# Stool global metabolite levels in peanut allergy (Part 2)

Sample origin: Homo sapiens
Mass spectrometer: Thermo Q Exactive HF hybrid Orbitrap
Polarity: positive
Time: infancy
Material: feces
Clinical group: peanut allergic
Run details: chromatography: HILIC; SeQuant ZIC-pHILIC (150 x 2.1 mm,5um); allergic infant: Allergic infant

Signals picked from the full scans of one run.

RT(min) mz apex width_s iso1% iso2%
5.66 223.1080 9.3e5 22 - -
5.71 238.1076 1.4e7 35 4 -
5.71 316.1855 1.1e6 27 15 -
5.72 190.1076 1.2e7 38 - -
5.72 169.0611 2.3e6 31 5 -
5.72 117.0551 9.5e5 10 - -
5.72 316.1878 8.4e5 26 19 -
5.72 413.2377 8.2e5 39 - -
5.76 246.1087 4.1e6 27 10 -
5.78 116.0711 1.0e6 35 - -
5.78 227.1028 8.8e5 31 8 -
5.81 200.1032 2.9e7 23 4 -
5.81 279.1342 4.9e6 26 - -
5.81 184.1085 1.7e6 18 - -
5.81 114.0667 1.4e6 25 - -
5.81 196.0972 8.5e5 27 12 -
5.93 264.0903 5.3e6 19 4 2
5.93 234.1341 8.7e5 10 - -
5.95 158.0814 9.2e7 31 7 -
5.95 189.1236 2.7e7 32 4 -
5.95 88.0764 1.7e7 20 2 -
5.95 140.0709 2.9e6 25 3 -
5.95 162.0763 1.6e6 18 - -
5.97 167.0565 1.1e7 15 3 -
6.02 160.0970 2.2e7 32 5 -
6.02 96.0814 1.8e6 25 - -
6.02 259.1281 8.8e5 28 13 -
6.06 86.0607 8.7e5 21 - -
6.08 192.0690 1.5e7 27 - -
6.08 268.1030 8.3e5 23 12 -
6.11 104.0711 1.9e7 27 - -
6.11 178.0534 1.7e7 46 3 -
6.11 118.0867 7.2e6 36 2 -
6.11 217.1187 3.3e6 25 6 -
6.11 160.0431 1.8e6 37 - -
6.11 188.0922 1.4e6 31 - -
6.11 268.1048 8.6e5 19 11 -
6.16 220.1373 1.6e6 27 - -
6.16 162.1503 8.4e5 7 - -
6.18 100.0762 1.1e7 28 - -
6.18 260.1599 1.1e6 30 11 -
6.21 172.0970 5.8e6 31 - -
6.21 181.0974 2.2e6 20 7 -
6.24 219.1341 3.6e7 35 - -
6.24 162.1492 1.2e6 7 - -
6.26 102.0555 2.9e6 20 - -
6.26 174.0764 2.2e6 17 6 -
6.26 136.0329 1.0e6 5 - -
6.28 116.1074 3.8e6 23 - -
6.28 229.1553 1.3e6 11 13 -
6.28 136.0900 1.0e6 7 - -
6.30 162.0766 1.2e6 30 10 -
6.32 136.0904 2.0e6 5 - -
6.35 162.1126 3.0e8 25 8 -
6.35 265.6517 2.1e6 41 - -
6.35 174.1129 1.1e6 11 - -
6.37 265.1506 2.1e7 37 - -
6.37 297.1655 1.3e6 14 20 -
6.37 328.1375 9.1e5 35 - -
6.40 220.1181 1.6e7 31 3 -
6.40 136.0904 2.8e6 19 6 -
6.40 136.0328 2.6e6 10 7 -
6.40 265.6531 1.9e6 17 - -
6.40 162.0747 1.3e6 10 - -
6.42 150.1127 1.1e7 14 - -
6.42 137.0591 9.4e6 16 4 -
6.42 297.1679 1.3e6 14 20 -
6.45 136.0619 5.5e8 19 6 -
6.47 240.0986 9.8e5 28 - -
6.49 114.0883 9.8e5 6 - -
6.51 136.0331 2.3e6 7 - -
6.51 212.0954 1.3e6 10 - -
6.51 240.0970 1.1e6 28 - -
6.54 114.0446 2.5e6 5 - -
6.54 275.1701 1.1e6 12 18 -
6.57 249.1209 3.4e6 9 9 -
6.57 433.2387 1.8e6 17 18 4
6.57 275.1722 1.4e6 11 14 -
6.59 166.0725 4.7e7 20 2 -
6.59 114.0883 3.8e6 6 - -
6.59 433.2349 1.8e6 34 18 4
6.59 147.0655 1.6e6 20 - -
6.59 164.0920 1.5e6 12 - -
6.62 114.0887 4.4e6 10 - -
6.65 113.7774 8.5e5 10 29 -
6.67 174.1129 2.1e6 12 - -
6.69 114.0666 8.4e8 25 5 -
6.69 74.0608 1.7e7 12 2 -
6.69 279.1312 1.2e7 16 6 -
6.69 115.0637 8.7e6 20 3 -
6.69 220.1184 3.1e6 15 - -
6.69 164.0922 1.3e6 11 - -
6.69 172.0972 1.2e6 8 - -
6.73 227.1252 1.8e8 19 6 -
6.73 114.0886 5.2e6 17 5 -
6.73 228.1216 1.3e6 14 6 -
6.77 136.0489 1.9e6 22 - -
6.77 116.0710 1.7e6 28 - -
6.83 228.1230 8.3e5 5 10 -
6.85 171.0767 6.3e6 33 5 -
6.85 114.0443 3.2e6 8 - -
6.85 177.0952 9.5e5 11 - -
6.88 143.0819 9.6e5 14 - -
6.91 241.1552 1.9e6 22 11 -
6.91 503.2807 1.5e6 30 26 -
6.93 146.0813 7.5e7 16 4 -
6.93 252.1429 2.7e7 22 1 -
6.93 100.0763 9.7e6 14 2 -
6.93 252.6451 2.7e6 17 - -
6.93 503.2770 1.5e6 27 26 -
6.93 241.1537 1.4e6 16 14 -
6.93 86.0607 1.4e6 17 - -
6.96 176.0920 3.6e7 23 4 -
6.96 252.6440 3.4e6 22 - -
6.96 220.1187 1.7e6 9 - -
6.98 246.1087 1.4e7 14 2 -
6.98 158.0815 1.2e7 16 3 -
6.98 141.0662 1.8e6 23 7 -
7.04 115.0870 2.5e6 11 3 -
7.06 175.1083 5.6e6 23 - -
7.06 229.1550 3.3e6 17 - -
7.06 129.1052 1.2e6 8 - -
7.09 166.0865 2.0e8 20 11 -
7.09 120.0812 3.1e7 20 5 -
7.12 176.1136 2.3e7 17 - -
7.12 215.1396 1.1e6 43 9 -
7.12 255.1461 8.6e5 25 12 -
7.14 294.1549 1.0e7 23 4 -
7.14 212.0957 8.2e6 35 4 -
7.14 104.0712 3.1e6 26 - -
7.14 103.0549 1.2e6 15 - -
7.17 167.0821 4.9e6 17 5 -
7.17 129.1052 1.3e6 7 - -
7.17 255.1442 9.4e5 25 11 -
7.19 280.1393 7.4e6 16 4 -
7.22 302.1201 1.1e6 20 12 -
7.24 204.0872 1.6e6 14 6 -
7.24 172.0972 9.6e5 32 9 -
7.27 127.0618 1.2e7 16 1 -
7.27 110.0354 3.5e6 13 2 -
7.27 128.0459 3.3e6 13 - -
7.27 302.1220 1.7e6 17 8 -
7.27 235.1810 1.6e6 26 - -
7.27 228.0981 1.2e6 17 7 -
7.29 112.0511 2.7e6 14 - -
7.37 212.1030 1.3e7 16 3 -
7.37 221.1146 8.6e5 13 - -
7.39 162.0763 2.3e7 27 4 -
7.39 235.1805 1.4e6 14 - -
7.39 148.1288 8.3e5 7 - -
7.41 205.1188 2.9e6 23 5 -
7.41 236.1128 1.2e6 32 - -
7.41 148.0651 1.1e6 21 - -
7.46 148.1299 1.3e6 18 8 -
7.46 148.0658 8.6e5 7 - -
7.48 126.0666 6.3e6 13 2 2
7.48 102.0556 5.1e6 19 2 -
7.48 182.0678 1.0e6 33 - -
7.51 148.0970 2.7e8 20 7 -
7.51 102.0919 6.0e6 19 - -
7.51 246.1450 2.1e6 32 - -
7.54 781.4091 8.6e5 15 39 -
7.56 132.1294 1.4e6 9 21 -
7.56 148.0639 1.3e6 11 - -
7.56 132.0742 1.2e6 19 - -
7.59 144.1022 1.8e7 17 3 -
7.59 236.1137 1.3e6 20 8 -
7.61 235.1804 1.5e6 35 - -
7.61 415.2169 9.9e5 16 19 -
7.61 132.0759 9.7e5 6 - -
7.61 228.0988 9.6e5 19 - -
7.64 355.1978 1.3e7 9 6 1
7.64 167.0376 5.9e6 9 3 2
7.64 132.1297 1.8e6 14 16 -
7.64 246.1454 1.8e6 13 12 -
7.64 377.1777 8.3e5 11 18 -
7.66 133.1055 2.2e7 17 2 -
7.66 152.0571 1.8e6 16 - -
7.66 132.0751 1.7e6 8 - -
7.66 356.1994 1.1e6 12 11 23
7.66 221.0929 1.1e6 11 24 -
7.66 189.0873 1.1e6 9 - -
7.66 134.1064 9.2e5 17 - -
7.69 174.1127 1.5e8 11 8 -
7.69 176.0920 3.8e6 11 5 -
7.69 156.1023 2.4e6 10 - -
7.69 337.1251 2.0e6 11 12 -
7.69 215.1396 1.2e6 14 - -
7.69 244.1294 9.7e5 10 20 -
7.69 247.1110 9.7e5 19 25 -
7.72 246.1087 4.0e7 19 2 1
7.72 337.1230 2.3e6 10 11 -
7.72 206.1027 1.7e6 10 10 -
7.72 370.2085 1.5e6 14 12 -
7.72 261.0957 9.2e5 24 13 -
7.74 219.0979 9.8e6 8 4 11
7.74 256.1391 3.7e6 16 6 -
7.74 303.1560 2.0e6 13 9 -
7.74 303.1539 1.6e6 11 11 -
7.74 203.1030 1.5e6 13 - -
7.74 370.2059 1.3e6 13 14 -
7.74 183.0518 1.2e6 10 - -
7.77 198.0877 3.8e6 8 - -
7.77 160.0609 1.8e6 15 11 -
7.77 271.0736 1.0e6 12 - -
7.80 158.0815 8.7e7 11 4 -
7.80 150.0778 4.6e6 16 4 -
7.80 160.0597 2.1e6 6 9 -
7.80 160.1327 1.9e6 8 - -
7.80 169.0976 1.8e6 14 9 -
7.80 261.0935 1.2e6 26 - -
7.82 160.0971 4.6e8 11 8 -
7.82 142.0864 3.1e7 10 4 -
7.82 144.0658 6.4e6 11 - -
7.82 136.0621 2.6e6 6 - -
7.82 162.1124 1.7e6 6 - -
7.82 226.1065 1.3e6 13 10 -
7.85 204.1233 3.0e7 18 3 -
7.85 130.0502 1.9e7 8 2 -
7.85 226.1081 2.2e6 10 6 -
7.85 141.0357 1.1e6 12 - -
7.85 208.0613 9.5e5 8 - -
7.88 141.0660 2.1e8 12 6 -
7.88 247.0926 2.6e7 8 3 -
7.88 123.0557 1.4e7 10 2 -
7.88 148.0608 2.6e6 12 - -
7.88 246.6328 2.3e6 31 21 -
7.90 132.0661 1.3e7 10 3 -
7.90 141.0361 9.9e5 12 - -
7.90 86.0607 9.8e5 12 - -
7.93 112.0510 5.9e7 19 2 -
7.93 341.1809 3.1e6 18 12 -
7.93 246.6311 2.4e6 28 20 -
7.93 118.0633 1.0e6 9 - -
7.93 300.3411 9.9e5 10 - -
7.96 341.1829 2.6e6 20 14 -
7.99 162.0762 1.8e8 17 5 -
7.99 129.0550 1.1e7 13 2 -
7.99 102.0555 8.9e6 13 1 -
7.99 182.1027 8.4e6 12 3 -
7.99 147.0655 7.8e6 15 3 -
7.99 223.0942 4.8e6 12 5 -
7.99 101.0603 4.7e6 12 2 3
7.99 120.0660 3.0e6 12 - -
8.02 187.0581 7.5e6 15 3 -
8.02 118.1094 2.0e6 7 - -
8.02 318.1895 1.1e6 16 9 -
8.02 87.1004 9.8e5 12 - -
8.02 165.0761 9.1e5 17 - -
8.02 162.1136 8.5e5 18 - -
8.05 132.1022 3.3e8 20 7 -
8.05 86.0971 3.2e7 18 3 -
8.05 92.1109 2.7e6 15 - -
8.05 289.1406 1.1e6 15 17 -
8.05 318.1926 9.1e5 14 11 -
8.07 139.1192 3.3e7 17 - -
8.07 189.0872 1.6e7 11 3 -
8.07 280.1389 6.4e6 13 5 1
8.07 118.0634 2.4e6 10 6 -
8.07 190.1080 1.1e6 17 14 -
8.07 235.1663 9.0e5 13 - -
8.07 235.1642 8.6e5 13 - -
8.10 118.0867 4.1e8 20 6 -
8.10 154.0502 5.6e6 11 5 -
8.10 132.1292 1.7e6 10 14 -
8.10 289.1381 1.4e6 13 - -
8.10 132.0737 8.2e5 7 15 -
8.13 118.0637 2.0e6 11 7 -
8.13 158.0817 1.1e6 6 - -
8.16 118.1102 2.2e6 10 6 -
8.24 175.0716 2.2e7 16 3 -
8.26 88.0764 2.7e7 15 2 -
8.29 150.0586 1.5e8 15 5 4
8.29 161.0923 1.3e8 17 6 -
8.29 139.0504 6.1e7 14 4 -
8.29 156.0723 3.0e7 16 - -
8.29 133.0321 9.5e6 14 2 2
8.31 205.0974 5.5e7 18 8 -
8.31 104.0535 1.9e6 14 - -
8.34 188.0709 1.0e7 15 8 -
8.36 183.0744 7.9e6 13 3 -
8.36 191.0557 1.4e6 18 7 -
8.39 191.0553 2.7e6 10 4 -
8.39 114.0555 1.5e6 16 - -
8.41 174.0766 2.2e6 12 - -
8.49 157.0611 2.8e7 14 5 -
8.49 195.1132 1.6e7 15 5 -
8.49 246.1087 1.4e7 17 3 1
8.49 173.0426 1.1e6 13 - -
8.51 145.0611 4.4e6 11 2 -
8.51 239.1008 9.7e5 20 5 -
8.54 218.1028 5.6e6 11 3 -
8.54 209.1289 3.2e6 12 3 -
8.57 191.1029 5.7e6 18 3 -
8.57 170.0429 1.5e6 10 - -
8.59 244.0930 1.5e7 16 3 30
8.59 217.1187 1.4e7 29 3 -
8.59 148.0608 1.4e7 13 3 -
8.59 212.0954 1.4e7 46 2 1
8.59 112.0511 7.9e6 17 2 -
8.59 235.1809 1.8e6 45 - -
8.59 135.1020 1.3e6 120 - -
8.59 102.0556 1.1e6 15 - -
8.59 213.1239 8.9e5 26 9 -
8.59 174.1131 8.8e5 16 - -
8.59 266.0751 8.4e5 18 7 -
8.62 153.0411 1.6e6 14 4 -
8.62 149.1006 1.0e6 5 - -
8.65 178.1077 8.3e7 15 7 -
8.65 224.1131 2.0e7 17 2 -
8.65 187.1080 1.9e7 62 4 -
8.65 156.0772 2.2e6 10 3 -
8.65 162.1129 2.1e6 17 - -
8.65 200.0899 1.8e6 15 - -
8.67 190.0826 8.7e6 13 3 -
8.67 173.0563 9.2e5 10 - -
8.67 236.1486 8.8e5 15 - -
8.70 236.1500 9.2e5 13 7 -
8.72 134.0815 9.5e6 15 2 -
8.72 204.1346 1.1e6 15 7 -
8.74 159.0768 3.6e6 13 4 -
8.79 175.0717 9.6e6 13 3 -
8.79 127.0507 1.2e6 10 - -
8.79 158.0454 1.1e6 13 6 -
8.82 225.1192 2.1e6 12 - -
8.87 174.0391 2.1e6 14 3 -
8.87 189.0739 1.3e6 12 - -
8.87 449.2300 9.3e5 19 23 -
8.89 148.0970 1.8e8 20 7 -
8.89 204.0870 2.9e7 27 4 -
8.89 244.0795 1.9e7 20 2 -
8.89 152.0569 1.4e7 16 3 -
8.89 222.0975 1.4e7 36 3 -
8.89 177.0874 5.9e6 12 3 -
8.89 186.0765 5.7e6 22 - -
8.89 192.0870 4.8e6 9 3 -
8.89 221.1137 4.0e6 18 3 -
8.89 164.0922 3.5e6 15 3 -
8.89 203.1031 3.3e6 38 4 -
8.89 138.0553 2.9e6 21 - -
8.89 182.1028 2.0e6 13 3 -
8.89 187.0582 1.6e6 13 5 -
8.89 168.0661 8.4e5 22 - -
8.92 104.0712 2.1e7 16 2 -
8.92 126.0554 1.2e6 21 - -
8.92 170.0794 8.8e5 10 - -
8.94 292.1039 8.6e5 13 15 -
8.97 80.0502 6.9e6 157 3 -
8.99 257.6538 9.4e5 17 21 -
9.01 84.0815 8.1e6 18 2 -
9.01 170.0927 7.6e6 13 3 -
9.01 257.6516 1.3e6 11 - -
9.01 118.1099 8.5e5 7 - -
9.03 130.0866 2.1e8 17 7 -
9.03 118.0631 1.2e6 5 - -
9.08 278.1236 3.3e7 15 3 1
9.08 206.1027 5.9e6 11 4 -
9.08 279.1257 1.1e6 14 17 -
9.08 130.1138 1.1e6 10 6 -
9.10 130.0596 1.1e6 10 - -
9.10 118.1108 1.1e6 7 9 -
9.15 118.0867 3.4e8 16 6 -
9.15 124.1004 2.3e7 15 - -
9.15 72.0816 2.1e7 16 3 -
9.17 146.0816 1.4e6 13 4 -
9.20 224.1132 1.3e6 13 - -
9.23 246.1086 7.8e7 16 6 1
9.23 164.0744 3.3e6 10 4 3
9.23 217.1549 2.4e6 10 8 -
9.23 114.0667 1.0e6 16 - -
9.25 116.0933 1.3e6 5 - -
9.28 116.0480 2.1e6 6 - -
9.33 116.0935 3.7e6 9 8 -
9.33 116.0481 3.4e6 6 - -
9.39 116.0491 3.9e6 5 9 -
9.41 203.1393 9.6e6 14 4 -
9.43 116.0710 8.4e8 20 7 -
9.43 122.0847 5.9e7 18 - -
9.43 70.0659 1.5e7 20 4 -
9.43 231.1343 6.5e6 11 5 -
9.43 117.0683 2.1e6 17 - -
9.43 121.0815 9.9e5 18 - -
9.48 116.0939 4.2e6 14 7 -
9.48 114.0669 1.3e6 9 - -
9.48 148.0972 1.0e6 10 - -
9.50 116.0478 2.8e6 11 - -
9.50 116.0496 9.8e5 11 - -
9.53 246.1095 1.2e6 12 - -
9.55 189.1237 5.1e6 22 5 -
9.55 116.0941 2.9e6 7 - -
9.55 270.1192 1.7e6 8 11 -
9.55 241.1538 1.2e6 15 14 -
9.58 170.0928 2.9e6 13 6 -
9.58 241.1556 1.2e6 16 14 -
9.61 182.0814 8.9e7 17 8 -
9.61 270.1176 2.3e6 14 8 -
9.64 165.0550 4.2e6 15 4 -
9.64 136.0760 3.8e6 15 4 -
9.64 288.1914 2.3e6 13 8 -
9.64 187.1081 1.4e6 16 6 -
